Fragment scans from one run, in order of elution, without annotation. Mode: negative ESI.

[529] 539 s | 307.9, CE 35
# Tall (>50%)
263.8
# Short (<15%)
264.4 261.1 215.9 212.0

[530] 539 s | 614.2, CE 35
# Tall (>50%)
595.6 591.0 525.7 523.5
# Medium (15-50%)
587.6 581.9 540.9 533.2 524.9 524.1 468.9 282.2
# Short (<15%)
596.2 586.8 567.8

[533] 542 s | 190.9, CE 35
# Tall (>50%)
146.9

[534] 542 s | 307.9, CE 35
# Tall (>50%)
263.8
# Short (<15%)
279.3 262.0 261.1 235.6 217.8 215.9 162.9

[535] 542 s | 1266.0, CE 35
# Tall (>50%)
1106.0
# Medium (15-50%)
1219.1
# Short (<15%)
1006.4

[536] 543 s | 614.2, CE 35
# Tall (>50%)
606.3 582.0
# Medium (15-50%)
612.6 596.6 587.1 571.1 570.1 540.1 377.8 308.9
# Short (<15%)
477.5

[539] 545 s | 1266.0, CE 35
# Tall (>50%)
1106.1 1006.2

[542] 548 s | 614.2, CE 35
# Tall (>50%)
583.3 581.8 568.8
# Medium (15-50%)
569.8 526.0 421.2

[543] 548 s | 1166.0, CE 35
# Tall (>50%)
1005.9
# Medium (15-50%)
906.0

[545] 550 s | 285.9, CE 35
# Tall (>50%)
239.9
# Short (<15%)
268.1 241.8

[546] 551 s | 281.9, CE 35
# Tall (>50%)
236.0

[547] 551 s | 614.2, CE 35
# Tall (>50%)
608.9 569.7 493.7
# Medium (15-50%)
592.4 591.4 567.8 565.8 556.9 552.7 539.8 524.9 514.8 479.7 466.9
# Short (<15%)
605.8 583.7 307.9

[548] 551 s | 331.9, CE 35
# Tall (>50%)
286.0
# Short (<15%)
314.0 304.1 296.1 288.7 288.1 287.5 285.3 240.1 236.0 186.2 169.9

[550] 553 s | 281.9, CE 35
# Tall (>50%)
236.0
# Short (<15%)
263.8 237.9

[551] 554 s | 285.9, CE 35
# Tall (>50%)
239.9
# Short (<15%)
241.9

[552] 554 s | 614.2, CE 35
# Tall (>50%)
607.7
# Medium (15-50%)
596.1 567.8 552.8 523.9
# Short (<15%)
596.9 590.6

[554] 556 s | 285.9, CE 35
# Tall (>50%)
239.9
# Short (<15%)
267.9 241.9 198.1 152.9

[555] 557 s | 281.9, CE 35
# Tall (>50%)
235.9
# Short (<15%)
263.9 245.9 238.0 170.2

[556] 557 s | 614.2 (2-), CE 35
# Tall (>50%)
567.9 531.8 523.9
# Medium (15-50%)
616.8 604.7 596.4 590.7 552.7 468.0
# Short (<15%)
526.4

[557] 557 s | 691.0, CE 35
# Tall (>50%)
682.0 673.4 430.1
# Medium (15-50%)
668.2 645.9 644.5 574.5
# Short (<15%)
676.9 658.8 619.9 618.8

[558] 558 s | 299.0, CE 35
# Tall (>50%)
253.1
# Short (<15%)
280.9 267.9 255.0 207.0 169.0

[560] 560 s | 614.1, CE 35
# Tall (>50%)
572.6 568.0 554.8
# Medium (15-50%)
588.3 580.6 570.9 570.1 525.9 525.0 325.5
# Short (<15%)
599.7 305.8 305.1

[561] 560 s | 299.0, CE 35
# Tall (>50%)
253.1
# Short (<15%)
280.8 270.9 254.9 204.9

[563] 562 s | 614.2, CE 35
# Tall (>50%)
605.3 599.0 569.9 568.5 538.8 467.9
# Medium (15-50%)
597.5 595.9 570.8 567.7 546.0 540.9 528.9 524.0

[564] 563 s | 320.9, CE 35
# Tall (>50%)
277.0 174.9
# Medium (15-50%)
302.6 274.9
# Short (<15%)
307.1 292.1 285.5 276.3 273.9

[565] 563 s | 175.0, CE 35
# Tall (>50%)
130.9
# Medium (15-50%)
147.0

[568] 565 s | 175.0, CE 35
# Tall (>50%)
130.9
# Medium (15-50%)
146.9

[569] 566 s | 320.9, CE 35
# Tall (>50%)
277.0
# Medium (15-50%)
274.9 175.0
# Short (<15%)
320.9 311.8 305.0 292.0 273.9 232.2

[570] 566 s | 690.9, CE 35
# Tall (>50%)
644.5 634.7
# Medium (15-50%)
673.0 647.2 600.5
# Short (<15%)
544.8

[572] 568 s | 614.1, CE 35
# Tall (>50%)
595.9
# Medium (15-50%)
584.9 570.0 567.5 566.6 551.9 547.2 393.8
# Short (<15%)
584.0 539.9 523.6

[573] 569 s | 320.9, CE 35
# Tall (>50%)
276.9
# Medium (15-50%)
302.9 274.8 175.0
# Short (<15%)
247.0 217.8

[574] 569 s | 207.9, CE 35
# Tall (>50%)
163.7 145.9
# Short (<15%)
161.9

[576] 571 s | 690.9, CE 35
# Tall (>50%)
691.0 644.8 595.5
# Medium (15-50%)
681.5 674.0 662.7 654.2 647.0 616.9

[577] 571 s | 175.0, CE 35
# Tall (>50%)
130.9
# Medium (15-50%)
146.9
# Short (<15%)
148.1

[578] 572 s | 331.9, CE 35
# Tall (>50%)
286.0
# Short (<15%)
318.9 314.1 303.1 295.9 287.9 258.2 215.9 203.0 159.3

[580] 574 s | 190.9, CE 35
# Tall (>50%)
146.9

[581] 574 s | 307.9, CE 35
# Tall (>50%)
263.9
# Medium (15-50%)
215.8
# Short (<15%)
290.1 289.0 262.0 260.9 238.9 220.0 217.7

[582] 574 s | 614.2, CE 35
# Tall (>50%)
596.0 570.1 525.7 494.1 467.8
# Medium (15-50%)
613.8 598.8 596.7 585.1 568.9 552.3 524.2 487.6 484.1 460.2 306.1

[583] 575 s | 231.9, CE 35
# Tall (>50%)
188.0
# Short (<15%)
186.0 144.0

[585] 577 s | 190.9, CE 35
# Tall (>50%)
146.9

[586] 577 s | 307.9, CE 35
# Tall (>50%)
263.9
# Short (<15%)
261.9 261.0 215.8

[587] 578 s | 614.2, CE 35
# Tall (>50%)
567.8
# Medium (15-50%)
595.2 593.5 576.0 545.8 539.5
# Short (<15%)
596.8 568.6 542.1 525.9

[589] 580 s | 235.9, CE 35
# Tall (>50%)
145.9
# Medium (15-50%)
191.9
# Short (<15%)
221.0 148.0 101.8

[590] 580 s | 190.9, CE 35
# Tall (>50%)
146.8

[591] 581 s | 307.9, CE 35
# Tall (>50%)
263.8
# Short (<15%)
290.0 262.0 261.0 217.9 216.0

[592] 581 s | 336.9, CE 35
# Tall (>50%)
292.9 190.9
# Short (<15%)
318.9 316.9 291.0 262.8 246.4 146.9

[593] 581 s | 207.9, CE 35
# Tall (>50%)
163.9 145.9
# Short (<15%)
161.9

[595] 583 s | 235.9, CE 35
# Tall (>50%)
145.9
# Medium (15-50%)
191.9
# Short (<15%)
221.0 191.2

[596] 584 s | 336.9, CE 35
# Tall (>50%)
292.8 190.9
# Medium (15-50%)
291.0
# Short (<15%)
319.9 300.6 262.9 234.3 147.0 119.9

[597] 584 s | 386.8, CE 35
# Tall (>50%)
340.9
# Short (<15%)
386.9 378.2 369.0 368.1 363.4 358.1 343.1 342.1 312.9

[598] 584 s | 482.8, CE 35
# Tall (>50%)
465.1 336.9
# Medium (15-50%)
473.5 467.3 463.3 460.4 452.0 437.0 414.7 393.0
# Short (<15%)
482.6 435.9 413.9 409.1 407.8 394.6 385.1 197.4

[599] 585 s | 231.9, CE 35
# Tall (>50%)
188.0
# Short (<15%)
157.8

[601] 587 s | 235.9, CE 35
# Tall (>50%)
145.9
# Medium (15-50%)
191.7
# Short (<15%)
221.0 148.0

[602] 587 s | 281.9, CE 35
# Tall (>50%)
235.9
# Short (<15%)
263.8 238.0 194.2

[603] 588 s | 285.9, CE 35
# Tall (>50%)
239.9
# Short (<15%)
286.1 257.9 247.9 242.0

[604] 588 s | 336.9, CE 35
# Tall (>50%)
292.9
# Medium (15-50%)
290.9 262.9 190.9
# Short (<15%)
319.0 307.0 295.1 281.5 279.0 206.9 147.0 146.4 102.4

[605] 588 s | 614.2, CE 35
# Tall (>50%)
590.8
# Medium (15-50%)
604.9 588.5
# Short (<15%)
568.5 554.1 546.9 541.0 523.8 507.8

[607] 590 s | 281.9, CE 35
# Tall (>50%)
235.9
# Short (<15%)
264.0 238.0

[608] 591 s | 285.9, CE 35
# Tall (>50%)
239.9
# Short (<15%)
241.8

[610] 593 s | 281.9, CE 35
# Tall (>50%)
235.9
# Short (<15%)
263.6 253.8 246.0 238.1

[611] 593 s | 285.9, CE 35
# Tall (>50%)
240.0
# Short (<15%)
242.0

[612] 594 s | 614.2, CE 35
# Tall (>50%)
604.4 596.4 590.7 526.0
# Medium (15-50%)
570.8 569.5 567.2 552.8 540.6 539.7 524.0 377.5 316.1
# Short (<15%)
534.0

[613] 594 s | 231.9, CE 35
# Tall (>50%)
187.8
# Short (<15%)
185.9 144.0

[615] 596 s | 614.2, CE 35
# Tall (>50%)
590.6
# Medium (15-50%)
595.9 581.8 569.8 568.9 542.0 381.9
# Short (<15%)
595.2 570.9 567.6 540.7

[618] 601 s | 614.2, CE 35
# Tall (>50%)
567.8 524.1
# Medium (15-50%)
596.0 568.8
# Short (<15%)
613.9 551.6 545.7 526.0 435.0

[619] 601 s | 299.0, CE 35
# Tall (>50%)
253.0
# Short (<15%)
281.0 254.9 206.9

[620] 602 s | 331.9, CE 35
# Tall (>50%)
286.0
# Short (<15%)
332.0 314.9 314.1 304.1 288.1 242.0 239.9 236.1

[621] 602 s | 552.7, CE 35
# Tall (>50%)
534.8 506.8
# Medium (15-50%)
529.4 511.9 508.0 478.9 277.0
# Short (<15%)
535.8 524.8 523.5 509.0 338.9

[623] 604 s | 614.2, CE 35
# Tall (>50%)
596.6 569.9 524.1
# Medium (15-50%)
591.7 585.7 566.0 548.8 545.9 297.1
# Short (<15%)
568.5

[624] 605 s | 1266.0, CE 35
# Tall (>50%)
1106.1 894.1
# Medium (15-50%)
1006.2
# Short (<15%)
1226.2

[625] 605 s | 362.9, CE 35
# Tall (>50%)
344.9
# Medium (15-50%)
317.0
# Short (<15%)
346.1 319.2 317.9 301.1 227.1 145.9 112.9

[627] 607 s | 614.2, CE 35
# Tall (>50%)
604.8 596.7 595.6 590.8 579.5 480.1 469.0
# Medium (15-50%)
591.4 567.9 556.9 551.8 512.3 203.0
# Short (<15%)
539.6

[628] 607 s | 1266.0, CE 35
# Tall (>50%)
1106.4 1105.8
# Medium (15-50%)
905.9

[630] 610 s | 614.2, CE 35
# Tall (>50%)
590.7 563.0
# Medium (15-50%)
608.7 605.1 593.3 581.2 570.1 547.2 525.6 524.0
# Short (<15%)
520.4 477.0

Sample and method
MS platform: LTQ-FT (Thermo Fisher Scientific)
Run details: blank or medium control
Study: LC-MS analysis of parsley
Repository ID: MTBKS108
